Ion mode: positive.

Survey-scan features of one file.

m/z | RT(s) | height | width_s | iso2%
298.853 | 461 | 1.8e1 | 11 | -
185.987 | 461 | 1.5e1 | 10 | -
112.516 | 461 | 6.1e0 | 11 | -
182.962 | 463 | 3.0e1 | 16 | -
174.956 | 463 | 1.2e1 | 4 | -
111.971 | 465 | 9.9e0 | 5 | -
267.886 | 466 | 1.9e1 | 10 | -
118.959 | 466 | 1.0e1 | 19 | -
242.891 | 466 | 4.1e0 | 8 | -
184.921 | 467 | 2.2e1 | 10 | -
189.926 | 467 | 1.9e1 | 7 | -
100.277 | 467 | 1.1e1 | 14 | -
124.961 | 468 | 1.5e1 | 13 | -
183.919 | 468 | 1.2e1 | 10 | -
101.572 | 468 | 3.0e0 | 7 | -
183.924 | 469 | 1.7e1 | 19 | -
241.879 | 469 | 1.5e1 | 13 | -
106.905 | 469 | 6.1e0 | 23 | -
171.151 | 469 | 5.1e0 | 8 | -
244.889 | 470 | 9.1e0 | 13 | -
178.987 | 471 | 2.4e1 | 19 | -
181.925 | 471 | 2.1e1 | 10 | -
281.048 | 471 | 1.9e1 | 16 | -
211.428 | 471 | 1.1e1 | 8 | -
100.958 | 472 | 2.6e1 | 7 | -
297.079 | 472 | 2.3e1 | 9 | -
295.882 | 472 | 1.1e1 | 7 | -
101.071 | 472 | 9.1e0 | 8 | -
161.971 | 473 | 1.0e1 | 6 | -
100.645 | 473 | 5.5e0 | 8 | -
219.166 | 473 | 5.2e0 | 9 | -
126.966 | 474 | 1.7e1 | 12 | -
179.071 | 474 | 9.1e0 | 12 | -
202.421 | 474 | 7.1e0 | 14 | -
184.926 | 475 | 2.4e1 | 14 | -
223.988 | 475 | 1.4e1 | 16 | -
151.974 | 475 | 5.7e0 | 6 | -
101.066 | 477 | 1.5e1 | 8 | -
128.030 | 477 | 1.2e1 | 5 | -
149.022 | 477 | 1.1e1 | 11 | -
102.130 | 477 | 4.1e0 | 7 | -
223.067 | 478 | 9.1e0 | 6 | -
111.967 | 479 | 9.1e0 | 10 | -
250.853 | 480 | 1.0e1 | 7 | -
101.285 | 480 | 9.2e0 | 7 | -
100.429 | 480 | 7.2e0 | 9 | -
195.911 | 480 | 6.1e0 | 10 | -
208.935 | 481 | 8.2e0 | 7 | -
482.687 | 481 | 8.1e0 | 9 | -
121.959 | 481 | 7.3e0 | 6 | -
178.990 | 483 | 2.7e1 | 54 | -
110.974 | 483 | 1.9e1 | 9 | -
111.522 | 484 | 1.2e1 | 9 | -
126.966 | 485 | 1.8e1 | 23 | -
187.979 | 485 | 1.1e1 | 6 | -
153.960 | 486 | 2.5e1 | 28 | -
119.958 | 486 | 2.5e1 | 21 | -
116.967 | 486 | 2.2e1 | 14 | -
102.008 | 486 | 1.8e1 | 22 | -
304.849 | 486 | 1.4e1 | 6 | -
244.887 | 486 | 1.1e1 | 8 | -
149.095 | 486 | 9.1e0 | 7 | -
165.982 | 486 | 6.1e0 | 6 | -
124.958 | 487 | 2.0e1 | 24 | -
195.995 | 487 | 8.1e0 | 17 | -
102.506 | 488 | 1.8e1 | 72 | -
258.877 | 488 | 1.4e1 | 8 | -
245.884 | 488 | 1.4e1 | 14 | -
155.007 | 488 | 1.1e1 | 8 | -
149.934 | 489 | 2.7e1 | 46 | -
181.923 | 489 | 2.3e1 | 9 | -
156.990 | 489 | 1.4e1 | 13 | -
153.128 | 489 | 1.0e1 | 13 | -
127.968 | 489 | 4.1e0 | 7 | -
108.518 | 490 | 1.3e1 | 18 | -
100.392 | 490 | 7.9e0 | 11 | -
221.078 | 490 | 6.6e0 | 5 | -
202.424 | 490 | 5.1e0 | 7 | -
112.961 | 491 | 2.7e1 | 8 | -
114.968 | 491 | 2.4e1 | 8 | -
121.953 | 491 | 6.1e0 | 10 | -
109.513 | 492 | 9.1e0 | 19 | -
161.970 | 492 | 8.1e0 | 7 | -
102.130 | 492 | 6.7e0 | 13 | -
274.863 | 492 | 5.1e0 | 5 | -
482.733 | 492 | 5.1e0 | 12 | -
100.956 | 493 | 2.8e1 | 30 | -
243.880 | 493 | 2.3e1 | 7 | -
100.356 | 493 | 6.1e0 | 6 | -
185.921 | 495 | 2.3e1 | 5 | -
100.706 | 495 | 4.1e0 | 8 | -
241.874 | 496 | 1.4e1 | 11 | -
241.882 | 497 | 2.5e1 | 15 | -
259.855 | 497 | 1.2e1 | 20 | -
133.929 | 497 | 1.2e1 | 12 | -
195.911 | 497 | 9.1e0 | 6 | -
365.803 | 497 | 5.1e0 | 6 | -
181.928 | 498 | 2.2e1 | 8 | -
100.928 | 498 | 5.1e0 | 10 | -
128.951 | 499 | 3.1e1 | 58 | -
189.924 | 499 | 1.2e1 | 9 | -
128.030 | 499 | 1.0e1 | 16 | -
127.962 | 499 | 6.1e0 | 7 | -
228.195 | 500 | 2.5e1 | 11 | -
147.935 | 500 | 2.5e1 | 14 | -
174.958 | 500 | 1.4e1 | 26 | -
211.427 | 500 | 1.2e1 | 10 | -
118.959 | 500 | 1.1e1 | 13 | -
106.907 | 500 | 9.1e0 | 24 | -
179.070 | 500 | 7.1e0 | 4 | -
304.853 | 501 | 1.2e1 | 10 | -
100.301 | 501 | 5.1e0 | 11 | -
124.961 | 502 | 2.0e1 | 9 | -
181.924 | 502 | 1.9e1 | 12 | -
102.005 | 502 | 1.4e1 | 7 | -
111.972 | 502 | 8.0e0 | 8 | -
153.957 | 503 | 1.8e1 | 15 | -
142.992 | 504 | 2.8e1 | 31 | -
186.985 | 504 | 2.7e1 | 8 | -
176.953 | 504 | 9.5e0 | 8 | -
329.820 | 504 | 6.1e0 | 10 | -
182.961 | 505 | 2.7e1 | 6 | -
183.922 | 505 | 1.4e1 | 7 | -
244.890 | 505 | 1.3e1 | 4 | -
165.980 | 505 | 1.1e1 | 18 | -
110.978 | 506 | 1.4e1 | 9 | -
149.027 | 506 | 1.1e1 | 10 | -
297.082 | 507 | 2.8e1 | 10 | -
128.948 | 507 | 2.2e1 | 9 | -
158.152 | 507 | 8.1e0 | 8 | -
102.011 | 508 | 1.0e1 | 5 | -
103.959 | 508 | 9.1e0 | 8 | -
178.993 | 509 | 2.1e1 | 10 | -
100.472 | 509 | 1.2e1 | 8 | -
102.965 | 509 | 7.5e0 | 4 | -
109.968 | 510 | 1.9e1 | 22 | -
158.002 | 510 | 1.4e1 | 17 | -
234.095 | 510 | 1.4e1 | 4 | -
153.123 | 510 | 1.2e1 | 7 | -
159.962 | 511 | 1.6e1 | 11 | -
250.864 | 511 | 1.3e1 | 13 | -
101.068 | 512 | 1.4e1 | 15 | -
188.976 | 512 | 8.1e0 | 5 | -
179.993 | 512 | 7.1e0 | 11 | -
118.963 | 513 | 1.1e1 | 10 | -
100.082 | 513 | 9.0e0 | 7 | -
223.063 | 514 | 3.1e1 | 14 | -
185.923 | 514 | 2.9e1 | 13 | -
111.519 | 514 | 1.8e1 | 7 | -
113.014 | 514 | 1.5e1 | 6 | -
108.906 | 514 | 1.3e1 | 8 | -
155.967 | 515 | 1.3e1 | 11 | -
100.107 | 515 | 8.1e0 | 8 | -
124.958 | 516 | 1.8e1 | 12 | -
144.990 | 516 | 7.1e0 | 12 | -
127.968 | 516 | 6.1e0 | 9 | -
110.975 | 517 | 1.4e1 | 15 | -
211.429 | 517 | 1.4e1 | 10 | -
159.966 | 518 | 1.5e1 | 9 | -
128.033 | 518 | 1.0e1 | 7 | -
153.964 | 519 | 1.6e1 | 10 | -
284.910 | 519 | 1.1e1 | 12 | -
102.010 | 519 | 1.1e1 | 13 | -
189.925 | 520 | 1.7e1 | 15 | -
114.971 | 521 | 2.1e1 | 18 | -
186.077 | 521 | 1.3e1 | 10 | -
102.005 | 521 | 1.1e1 | 15 | -
133.932 | 521 | 9.4e0 | 8 | -
155.971 | 521 | 9.1e0 | 8 | -
231.944 | 521 | 6.1e0 | 8 | -
179.061 | 521 | 5.1e0 | 6 | -
135.971 | 522 | 2.7e1 | 16 | -
245.879 | 522 | 1.8e1 | 11 | -
124.962 | 522 | 1.6e1 | 13 | -
153.125 | 522 | 1.3e1 | 13 | -
109.513 | 522 | 9.1e0 | 15 | -
116.973 | 522 | 9.1e0 | 8 | -
100.369 | 522 | 9.1e0 | 14 | -
298.855 | 523 | 1.8e1 | 6 | -
313.899 | 523 | 1.7e1 | 9 | -
391.283 | 523 | 1.5e1 | 28 | -
301.858 | 523 | 1.2e1 | 13 | -
387.166 | 523 | 1.0e1 | 9 | -
142.987 | 524 | 2.9e1 | 8 | -
149.935 | 524 | 1.9e1 | 8 | -
100.869 | 524 | 6.1e0 | 10 | -
160.072 | 525 | 1.5e1 | 7 | -
272.870 | 525 | 8.7e0 | 6 | -
297.080 | 527 | 2.4e1 | 17 | -
109.966 | 527 | 1.8e1 | 5 | -
100.142 | 527 | 9.1e0 | 6 | -
130.966 | 528 | 2.6e1 | 13 | -
147.932 | 528 | 2.1e1 | 9 | -
267.893 | 528 | 1.5e1 | 16 | -
112.514 | 528 | 7.3e0 | 7 | -
121.958 | 528 | 6.1e0 | 7 | -
241.884 | 529 | 2.2e1 | 13 | -
103.960 | 529 | 1.4e1 | 19 | -
252.856 | 529 | 1.0e1 | 8 | -
135.967 | 530 | 2.8e1 | 15 | -
